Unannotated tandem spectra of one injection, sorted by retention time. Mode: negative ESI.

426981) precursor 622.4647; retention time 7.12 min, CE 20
strong (>30%): 112.9846
medium (5-30%): 521.1769 471.0683 406.7337 122.9699 329.9042 554.1699 100.1146 68.9971 242.9084

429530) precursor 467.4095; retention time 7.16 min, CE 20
strong (>30%): 407.2811 59.0136
medium (5-30%): 408.2820 61.9883 83.0498
weak (<5%): 467.4109 125.0956 387.2765 350.1783 127.0429

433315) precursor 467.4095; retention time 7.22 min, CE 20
strong (>30%): 407.2813 59.0137
medium (5-30%): 408.2824 83.0504 467.4103
weak (<5%): 387.2785 125.0101

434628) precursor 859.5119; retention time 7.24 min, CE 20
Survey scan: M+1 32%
strong (>30%): 859.5162
medium (5-30%): 727.0302 180.0333 486.8756 778.5271 816.5718 751.9952 723.5302 383.9894 84.0122

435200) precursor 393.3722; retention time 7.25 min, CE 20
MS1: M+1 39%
strong (>30%): 393.3723
medium (5-30%): 311.1674 130.0645 60.0162 100.1106 299.1544 57.9105
weak (<5%): 44.0046 280.8531 275.1668

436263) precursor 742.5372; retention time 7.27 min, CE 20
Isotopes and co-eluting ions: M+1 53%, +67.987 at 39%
strong (>30%): 742.5358
medium (5-30%): 281.2473 282.2414 496.0229 89.0249 61.9888 271.2614 690.5009 83.0119 342.8089

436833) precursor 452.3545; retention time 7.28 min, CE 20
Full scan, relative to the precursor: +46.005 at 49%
strong (>30%): 452.3563
medium (5-30%): 122.9674 141.0179 242.0803 246.1523 49.9709 173.1574
weak (<5%): 266.9768 432.2532 406.9788

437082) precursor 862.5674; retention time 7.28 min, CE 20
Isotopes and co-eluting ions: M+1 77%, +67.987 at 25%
strong (>30%): 862.5623
medium (5-30%): 61.9861 311.1671 562.2814 761.2487 788.5750 497.4803 476.3548 277.2539 640.2846

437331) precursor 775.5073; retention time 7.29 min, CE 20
strong (>30%): 775.5105
medium (5-30%): 715.5888 740.5681 485.1473 771.9669 651.6335 184.8873 61.9888 249.9451 685.0773

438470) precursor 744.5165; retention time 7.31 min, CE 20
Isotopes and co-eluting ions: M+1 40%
strong (>30%): 744.5150 61.9890
medium (5-30%): 281.2480 255.2327 309.2762 296.2356 328.2030 330.2827 284.2415 118.9225

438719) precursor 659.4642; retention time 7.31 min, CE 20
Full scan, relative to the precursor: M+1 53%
strong (>30%): 61.9878
medium (5-30%): 271.2097 471.0008 279.2130 639.2471 472.9401 599.3515 571.3933 358.2400 480.3065

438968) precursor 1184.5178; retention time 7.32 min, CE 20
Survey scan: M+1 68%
strong (>30%): 1184.5212 938.5064 1102.5167 1020.5175 1076.9639
medium (5-30%): 431.0977 1176.6848 165.7995 953.7240 583.7130

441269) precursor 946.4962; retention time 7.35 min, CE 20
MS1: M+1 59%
strong (>30%): 946.4984 141.0176 864.4958
medium (5-30%): 931.2257 151.9169 782.4887 783.4218 574.2102 771.1855 140.9977

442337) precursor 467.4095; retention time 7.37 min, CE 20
strong (>30%): 407.2813 59.0137
medium (5-30%): 408.2822 83.0499
weak (<5%): 467.4064 69.0351

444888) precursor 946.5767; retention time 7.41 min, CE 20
strong (>30%): 141.0160 864.5000
medium (5-30%): 869.4868 782.3322 865.5018 459.9938 645.4741 790.5273 871.6481 509.8077

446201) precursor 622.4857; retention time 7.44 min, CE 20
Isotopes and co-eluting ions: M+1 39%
strong (>30%): 297.2260 271.2091 358.2419 255.2350 281.2452 85.0073 298.2290
medium (5-30%): 540.2349 297.1808 384.2551

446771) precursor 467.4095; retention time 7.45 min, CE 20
strong (>30%): 407.2808
medium (5-30%): 59.0142 408.2828 83.0500 61.9882
weak (<5%): 467.4086 69.0338 113.0245

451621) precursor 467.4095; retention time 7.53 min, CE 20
strong (>30%): 407.2809 59.0136
medium (5-30%): 408.2831 61.9881 83.0497
weak (<5%): 85.0057 113.0230 125.0028 390.1855 237.1219

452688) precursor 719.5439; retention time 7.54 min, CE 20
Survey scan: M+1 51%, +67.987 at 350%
strong (>30%): 59.0133
medium (5-30%): 433.2729 719.5475 303.2310 486.4186 219.9802 373.0642 312.0073 429.1416 291.0063

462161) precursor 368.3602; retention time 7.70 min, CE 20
strong (>30%): 368.3622
medium (5-30%): 65.9070 83.0526 113.0375 122.9901 145.0641 213.1246 255.2306 113.0598 237.1851

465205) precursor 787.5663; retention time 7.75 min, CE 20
strong (>30%): 713.5572 61.9879 700.5045
medium (5-30%): 78.9594 417.2389 382.7308 144.1173 727.5849 141.0142 714.5656

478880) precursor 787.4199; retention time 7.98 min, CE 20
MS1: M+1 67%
strong (>30%): 787.4232
medium (5-30%): 700.5000 281.2435 687.4961 531.1723 341.2456 85.0097 675.3160 68.9625 347.0101

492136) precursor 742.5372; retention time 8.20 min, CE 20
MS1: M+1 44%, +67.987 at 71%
strong (>30%): 742.5380
medium (5-30%): 604.4753 312.2957 141.0137 61.9888 683.2653 339.0744 592.3031 653.0886 451.1674

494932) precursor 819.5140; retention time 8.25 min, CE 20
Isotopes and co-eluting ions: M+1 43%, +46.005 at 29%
strong (>30%): 737.5151 303.2340 819.5197 655.8716 595.6053
medium (5-30%): 672.8169 658.2143 815.0234 592.9714 402.6719

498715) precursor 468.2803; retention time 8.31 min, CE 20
strong (>30%): 61.9888 408.2809 59.0146 141.0162
medium (5-30%): 183.0016 304.1879 409.2793 294.8373 409.1617
weak (<5%): 407.2870

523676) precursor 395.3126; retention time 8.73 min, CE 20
strong (>30%): 65.0012
medium (5-30%): 89.0413 133.0416 271.2230 149.9482 146.0089 201.1262 147.0061 254.8583 72.1055

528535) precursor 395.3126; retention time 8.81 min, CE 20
strong (>30%): 65.0014
medium (5-30%): 160.1461 188.9581 355.2671 188.9907 163.0616 255.2303 237.8010
weak (<5%): 168.8270 334.0567

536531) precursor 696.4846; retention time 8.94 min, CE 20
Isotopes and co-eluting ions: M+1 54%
strong (>30%): 158.9746 100.9339
medium (5-30%): 168.9714 147.0017 494.9398 609.1151 47.0094 690.7292 262.0313 485.3462

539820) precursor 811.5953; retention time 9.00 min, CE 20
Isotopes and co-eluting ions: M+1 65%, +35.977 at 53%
strong (>30%): 726.5056 644.5046
medium (5-30%): 658.5175 727.5126 61.9871 351.0421 729.5218 315.6619 601.0202 544.9082

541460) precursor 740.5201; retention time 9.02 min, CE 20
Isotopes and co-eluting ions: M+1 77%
strong (>30%): 658.5173 740.5219
medium (5-30%): 305.2434 425.8257 195.9625 680.5073 725.5601 439.8580 283.2650 429.2195

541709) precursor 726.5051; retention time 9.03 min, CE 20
strong (>30%): 644.4987 127.0512 516.2656 263.9713 521.6462 429.4259 645.4750 610.1860
medium (5-30%): 596.2761 685.8176

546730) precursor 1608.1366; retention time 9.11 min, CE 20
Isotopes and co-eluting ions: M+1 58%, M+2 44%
strong (>30%): 141.0163 1608.1364 59.0132
medium (5-30%): 874.5667 967.7476 707.7474 83.3067 67.6104 400.2976 743.5208

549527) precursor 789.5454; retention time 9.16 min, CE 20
strong (>30%): 715.5751
medium (5-30%): 789.5453 716.5779
weak (<5%): 702.5140

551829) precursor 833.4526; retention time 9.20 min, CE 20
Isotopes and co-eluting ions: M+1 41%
strong (>30%): 669.4496 520.6229 670.4450 255.2334 833.4418 813.5258 473.2273
medium (5-30%): 751.4453 98.9710 391.2140

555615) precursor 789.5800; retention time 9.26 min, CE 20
strong (>30%): 61.9884 715.5767 702.5136
medium (5-30%): 729.5933 701.5127 420.2618 716.5748 78.9593 419.2582 283.2633

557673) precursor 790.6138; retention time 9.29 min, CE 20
strong (>30%): 61.9884 716.5771
medium (5-30%): 703.5197 153.9968 715.5878 584.0939
weak (<5%): 680.3010 666.4415 133.0857 730.6031

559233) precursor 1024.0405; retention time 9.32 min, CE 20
strong (>30%): 102.9755 469.9461 603.9589 693.9656 581.9564
medium (5-30%): 91.0000 827.9901 180.9761 398.8118 451.9020

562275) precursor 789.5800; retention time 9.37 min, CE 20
strong (>30%): 702.5154 61.9888 729.5930
medium (5-30%): 715.5763 283.2637 420.2576 282.2527 284.2654 96.9699 728.5289

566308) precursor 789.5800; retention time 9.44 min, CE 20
strong (>30%): 61.9882 702.5150 152.9939 715.5722 729.6009
medium (5-30%): 420.2588 419.2523 701.5126 703.5179 45.9930

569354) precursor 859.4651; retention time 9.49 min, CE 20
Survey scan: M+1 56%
strong (>30%): 695.4583 473.2265 859.4656 745.5572 363.2504 391.2208
medium (5-30%): 98.9704 282.9592 343.2534 789.8438

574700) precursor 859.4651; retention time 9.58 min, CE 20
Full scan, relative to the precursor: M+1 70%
strong (>30%): 473.2257 859.4661 695.4594 363.2497 135.0251 351.1264 499.2395 777.4699 398.3946 681.7702

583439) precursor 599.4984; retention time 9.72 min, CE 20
strong (>30%): 539.5223
medium (5-30%): 59.0142 308.2925 517.2491 540.5193 430.4485 597.7018 122.9709 196.0364 282.9531

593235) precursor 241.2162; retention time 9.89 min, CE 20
strong (>30%): 241.2165 232.0912
medium (5-30%): 147.0479 62.9280 151.0019 193.0883 170.0845 114.9781 220.9001 210.9435

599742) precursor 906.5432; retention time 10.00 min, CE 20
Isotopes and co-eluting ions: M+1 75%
strong (>30%): 742.5429 824.5394 906.5458 281.2487
medium (5-30%): 557.6190 522.8994 293.7690 347.0099 897.8388 378.8448

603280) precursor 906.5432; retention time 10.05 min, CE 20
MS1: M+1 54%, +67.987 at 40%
strong (>30%): 824.5414 742.5382
medium (5-30%): 286.9008 906.5417 825.5399 122.9708 141.0178 293.1739 824.4950 848.5552

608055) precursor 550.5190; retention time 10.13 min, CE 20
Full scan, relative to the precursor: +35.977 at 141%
strong (>30%): 550.5178 298.2673 347.0096
medium (5-30%): 183.0038 269.2471 305.0006 366.9615 496.3633 240.9462 122.9670

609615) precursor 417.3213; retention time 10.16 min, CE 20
strong (>30%): 59.0138
medium (5-30%): 343.2282 330.0932 100.9329 151.0571 163.2123 128.9334 390.8976 397.1366 399.2065

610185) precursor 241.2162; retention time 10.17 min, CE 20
strong (>30%): 111.0696 205.1339 59.0131 197.8643
medium (5-30%): 220.9544

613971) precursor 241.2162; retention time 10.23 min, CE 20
strong (>30%): 241.2158 98.9671 116.9726 220.9156 84.9667 153.0894 169.0663 207.1653 110.0610 65.0014

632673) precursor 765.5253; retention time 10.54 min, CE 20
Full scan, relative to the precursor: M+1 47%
strong (>30%): 409.0569 765.5229 143.9921 457.7539 270.8630 349.0268 141.0180 687.4812 371.0111 618.4752

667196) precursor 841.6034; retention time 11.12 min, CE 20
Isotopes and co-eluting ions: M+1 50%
strong (>30%): 281.2484 253.2171
medium (5-30%): 774.5273 65.0941 309.2818 182.0670 781.5839 787.7845 430.9845 760.2711

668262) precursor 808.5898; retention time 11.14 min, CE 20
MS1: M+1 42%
strong (>30%): 808.5921 770.6145
medium (5-30%): 772.6236
weak (<5%): 726.5433 788.5199 771.6195 274.8611 156.0738 151.1027 366.2949

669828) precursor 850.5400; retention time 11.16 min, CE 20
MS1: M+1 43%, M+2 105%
strong (>30%): 78.9185 850.5375 810.6259
medium (5-30%): 367.9957 768.5685 423.7915 252.0316 439.0202 741.8436 769.5550

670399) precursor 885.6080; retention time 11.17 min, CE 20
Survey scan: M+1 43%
strong (>30%): 112.9851
medium (5-30%): 68.9951 885.6098
weak (<5%): 113.9891 141.0150

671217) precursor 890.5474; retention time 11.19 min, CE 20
strong (>30%): 118.9241
medium (5-30%): 117.0211 808.5452 141.0142 726.5361 78.9584 119.0337 414.4629 210.7932

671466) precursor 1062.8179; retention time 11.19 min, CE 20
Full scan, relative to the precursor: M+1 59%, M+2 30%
strong (>30%): 291.1985 1062.8196
medium (5-30%): 976.8821 637.6319 1042.5184 332.6917 686.2513 443.3067
weak (<5%): 785.3290 292.2051

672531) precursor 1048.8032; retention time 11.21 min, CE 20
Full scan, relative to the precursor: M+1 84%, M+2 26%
strong (>30%): 277.1844
medium (5-30%): 1048.8065 550.3732
weak (<5%): 251.0734 763.9352 558.1851 962.3710 583.9191 928.6284 278.1862

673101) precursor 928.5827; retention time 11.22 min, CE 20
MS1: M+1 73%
strong (>30%): 130.9434 156.9819
medium (5-30%): 100.9333 131.0334 157.0477 868.5880 928.5804 454.2806 502.8646 302.1248

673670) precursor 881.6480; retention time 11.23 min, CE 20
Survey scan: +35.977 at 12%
strong (>30%): 84.0117 85.0065 821.6249 822.6243
medium (5-30%): 842.6339 796.6301 841.6361 804.6302 827.7513 131.8831

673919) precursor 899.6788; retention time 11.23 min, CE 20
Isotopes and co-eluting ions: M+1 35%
strong (>30%): 127.0546 128.0571
medium (5-30%): 365.2599 365.8774 722.3782 566.8887 99.0219 571.2576 136.9093 757.1451

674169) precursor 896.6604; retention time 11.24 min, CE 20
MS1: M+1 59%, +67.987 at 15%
strong (>30%): 99.0230
medium (5-30%): 126.0572 98.0261 822.6001 796.6360 726.5811
weak (<5%): 463.0774 456.1045 583.5570 856.6428

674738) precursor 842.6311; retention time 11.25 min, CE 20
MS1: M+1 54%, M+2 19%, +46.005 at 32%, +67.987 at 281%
strong (>30%): 277.1847 822.6262 804.6197
medium (5-30%): 309.2809 281.2437 500.0176 823.6312 805.6167 842.6241 764.0988

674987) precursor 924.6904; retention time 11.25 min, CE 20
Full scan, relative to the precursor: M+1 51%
strong (>30%): 127.0541
medium (5-30%): 126.0576 85.0058
weak (<5%): 357.0450 98.0771 281.2493 128.0590 212.9119 797.6273 98.9566

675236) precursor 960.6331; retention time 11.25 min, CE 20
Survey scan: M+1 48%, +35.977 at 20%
strong (>30%): 796.6282 818.6135 101.0209 900.6149 797.6294
medium (5-30%): 261.0367 960.6258 410.7760 351.9542 702.9464

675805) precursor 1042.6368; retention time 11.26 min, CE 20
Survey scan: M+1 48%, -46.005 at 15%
strong (>30%): 818.6124 982.6211 983.6268
medium (5-30%): 819.6129 878.6282 796.6280 312.1710 888.1006 696.9379 860.5734

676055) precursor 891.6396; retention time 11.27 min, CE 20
strong (>30%): 809.5514 326.1855 891.6404 325.1832 727.5469
medium (5-30%): 810.5519 861.7159 728.5468 625.8413 94.9819

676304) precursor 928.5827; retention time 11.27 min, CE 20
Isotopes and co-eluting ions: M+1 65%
strong (>30%): 130.9433
medium (5-30%): 131.0345 363.2168 271.0860 803.1490 722.3532 133.8365 796.6302 100.9315 156.9825

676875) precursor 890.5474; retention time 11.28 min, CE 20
strong (>30%): 325.1835 726.5426 808.5424
medium (5-30%): 281.2447 727.5441 890.5460
weak (<5%): 326.1863 525.7351 396.9120 480.8401

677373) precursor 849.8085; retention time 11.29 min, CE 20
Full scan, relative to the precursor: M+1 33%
strong (>30%): 283.2633 284.2671 564.5339 565.5396
medium (5-30%): 849.8039
weak (<5%): 830.0233 376.0571 730.2853 136.0649 283.2224

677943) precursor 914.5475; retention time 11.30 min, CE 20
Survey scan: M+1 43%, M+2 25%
strong (>30%): 750.5446 832.5435 833.5511 141.0168
medium (5-30%): 810.2131 854.5834 116.9725 349.2417 303.2260 530.1085

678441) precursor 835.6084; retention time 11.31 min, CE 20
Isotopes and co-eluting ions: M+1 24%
strong (>30%): 835.6060 196.0352 797.6379 269.2467
medium (5-30%): 815.5297 269.2117 61.9886 623.3239 517.7731 399.4774

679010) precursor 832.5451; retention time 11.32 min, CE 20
strong (>30%): 750.5436
medium (5-30%): 751.5472 303.2362 832.5447 796.6279 772.6196 61.9890 71.0150 795.2935
weak (<5%): 304.2365

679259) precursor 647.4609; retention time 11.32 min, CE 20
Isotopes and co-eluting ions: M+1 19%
strong (>30%): 80.9170 83.0249
medium (5-30%): 82.9542 607.4955 627.5012 141.0142 347.2758 239.2822 628.0841 616.0138

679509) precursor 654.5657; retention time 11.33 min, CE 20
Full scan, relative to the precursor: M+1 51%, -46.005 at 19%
strong (>30%): 89.0235
medium (5-30%): 650.1272 551.0085 168.9678 381.4455
weak (<5%): 163.0128 41.9041 507.4415 553.4993 548.8898

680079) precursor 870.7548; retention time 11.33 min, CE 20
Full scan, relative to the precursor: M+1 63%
strong (>30%): 305.2148
medium (5-30%): 796.5895 195.1995
weak (<5%): 661.5528 61.9888 306.2155 732.5031 188.9581 259.0753 364.7680

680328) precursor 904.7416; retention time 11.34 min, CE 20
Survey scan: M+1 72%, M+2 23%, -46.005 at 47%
strong (>30%): 339.1982
medium (5-30%): 340.2024 740.5192
weak (<5%): 141.0151 676.5090 403.3838 308.2971 743.0278 537.2589 410.8057

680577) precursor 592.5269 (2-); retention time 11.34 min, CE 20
strong (>30%): 592.5283 347.0105 265.0076
medium (5-30%): 461.6204 141.0175 223.0229 183.0059 59.0154 909.8868 100.8778

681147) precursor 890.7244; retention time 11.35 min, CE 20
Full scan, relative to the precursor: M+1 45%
strong (>30%): 325.1834
medium (5-30%): 808.5448 281.2447 726.5441 338.0828 326.1873 809.5596 823.0685
weak (<5%): 325.1449 600.9177

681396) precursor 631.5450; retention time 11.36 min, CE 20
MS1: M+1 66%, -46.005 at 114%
strong (>30%): 593.5286
medium (5-30%): 63.9911 144.9946 591.5333 100.9647 305.9966 575.2512 454.0212 287.1187 291.1960

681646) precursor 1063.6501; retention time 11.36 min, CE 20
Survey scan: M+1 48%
strong (>30%): 305.0220 141.0166
medium (5-30%): 59.0156 899.6531 223.0226 1063.6504 497.4264 343.6651 901.7380 900.5359

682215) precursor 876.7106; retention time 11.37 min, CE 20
strong (>30%): 311.1685
medium (5-30%): 311.2958 116.9723 311.2164 59.0131 874.4034
weak (<5%): 99.0223 564.5331 312.1721 360.7336

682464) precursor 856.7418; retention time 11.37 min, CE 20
strong (>30%): 291.1998 796.6282
medium (5-30%): 797.6336 292.2020 414.0547 157.9113
weak (<5%): 734.9458 796.9306 89.0232 85.0065

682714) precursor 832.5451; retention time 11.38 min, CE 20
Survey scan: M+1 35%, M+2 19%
strong (>30%): 750.5406 832.5435 796.6285
medium (5-30%): 797.6321 215.8270 751.5480 422.9407 303.2372 659.5880 59.0131

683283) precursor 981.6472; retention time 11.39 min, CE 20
strong (>30%): 806.9891
medium (5-30%): 805.9847 807.9901 223.0187 141.0157
weak (<5%): 59.0130

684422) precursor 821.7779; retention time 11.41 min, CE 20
strong (>30%): 747.5728
medium (5-30%): 748.5760 255.2325 256.2359 746.5673
weak (<5%): 283.2652 284.2669

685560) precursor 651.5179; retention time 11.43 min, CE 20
strong (>30%): 591.5535 85.0078 59.0139
medium (5-30%): 590.5483
weak (<5%): 365.2657 60.0184 284.2643 334.3077 65.0012 581.5687

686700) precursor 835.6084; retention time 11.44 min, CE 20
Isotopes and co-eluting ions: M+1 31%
strong (>30%): 835.6080
medium (5-30%): 797.6337 59.0140 344.2579 816.5814 205.2606 753.5593 699.0086 284.2701 815.5887

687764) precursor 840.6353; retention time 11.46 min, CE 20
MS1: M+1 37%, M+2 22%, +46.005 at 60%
strong (>30%): 85.0076 780.6325
medium (5-30%): 800.6227 65.0022 84.0122 840.6350 101.0208 119.0340 663.5748 64.0023

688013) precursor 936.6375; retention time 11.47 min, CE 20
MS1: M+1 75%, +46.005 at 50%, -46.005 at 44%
strong (>30%): 112.9859
medium (5-30%): 936.6414 279.9223 68.9943 750.8204 848.5049 737.4490 424.7935
weak (<5%): 448.9266 526.5380

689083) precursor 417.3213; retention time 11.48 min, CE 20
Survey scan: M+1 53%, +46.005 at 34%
strong (>30%): 59.0132
medium (5-30%): 331.1520 202.9308 253.2133 240.1915 319.2302 283.0526 330.2487
weak (<5%): 176.1054 254.0868

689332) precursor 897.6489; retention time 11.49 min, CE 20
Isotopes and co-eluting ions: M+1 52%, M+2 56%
strong (>30%): 141.0151 59.0139
medium (5-30%): 142.0190 130.9456 777.6064 305.2160 755.6212 837.6293 372.7620 336.3285

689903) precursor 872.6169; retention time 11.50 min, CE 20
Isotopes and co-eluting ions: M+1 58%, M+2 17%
strong (>30%): 85.0077 798.6002 872.6155
medium (5-30%): 116.9735 281.2489 117.0191 84.0124 490.0738 239.2394 798.8350

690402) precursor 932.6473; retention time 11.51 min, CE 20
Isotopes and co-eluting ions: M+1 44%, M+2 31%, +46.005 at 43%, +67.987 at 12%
strong (>30%): 932.6477
medium (5-30%): 143.9910 145.0491 866.5779
weak (<5%): 174.0778 240.7818 839.3895 862.9460 141.8403 683.5301

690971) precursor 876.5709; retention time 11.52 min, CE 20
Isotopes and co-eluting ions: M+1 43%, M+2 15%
strong (>30%): 794.5698 876.5739
medium (5-30%): 795.5757 303.2304 331.2628 283.2576 847.6155 840.5618 634.0308 839.4301

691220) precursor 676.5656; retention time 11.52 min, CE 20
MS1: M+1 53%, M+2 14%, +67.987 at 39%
strong (>30%): 85.0076 616.5648
medium (5-30%): 255.2314 65.0015 84.0124 243.0217 60.0184
weak (<5%): 270.0800 256.2361 618.5427

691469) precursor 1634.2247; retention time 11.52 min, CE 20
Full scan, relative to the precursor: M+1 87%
strong (>30%): 1634.2286 846.6208
medium (5-30%): 1560.1875 772.5849 85.0073 917.9542 846.5644 432.6076 267.7894 683.7595

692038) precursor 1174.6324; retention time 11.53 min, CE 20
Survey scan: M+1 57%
strong (>30%): 387.0250 305.0232 141.0144
medium (5-30%): 223.0177 1046.6349 162.8042 393.0931 1054.5010 638.1984 910.8080

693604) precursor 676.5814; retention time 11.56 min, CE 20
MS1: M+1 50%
strong (>30%): 616.5671
medium (5-30%): 85.0085 617.5698 59.0137 255.2300 210.1621
weak (<5%): 360.3292 65.0014 157.0516 261.2221

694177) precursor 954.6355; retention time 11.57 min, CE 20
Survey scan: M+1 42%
strong (>30%): 141.0161 167.0109
medium (5-30%): 59.0137 515.3705 596.0979 521.9467 443.5241
weak (<5%): 142.0183 63.0377 796.6270

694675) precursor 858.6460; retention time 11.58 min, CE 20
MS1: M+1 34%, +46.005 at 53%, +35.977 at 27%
strong (>30%): 798.6453 85.0073
medium (5-30%): 799.6495 772.6320
weak (<5%): 112.9838 818.6319 780.6116 801.0266 101.0275 64.0049

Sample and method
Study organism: Mesocricetus auratus
Instrument: Agilent 6545 QTOF
Sample: material: Brain; chromatography: Reversed phase; Agilent InfinityLab Poroshell 120 EC-C18 (100 x 3mm,2.7um)
Dataset: Advanced Lipidomics Using UHPLC-ESI-QTOF-MS/MS Reveals Novel Lipids in Hibernating Syrian Hamsters
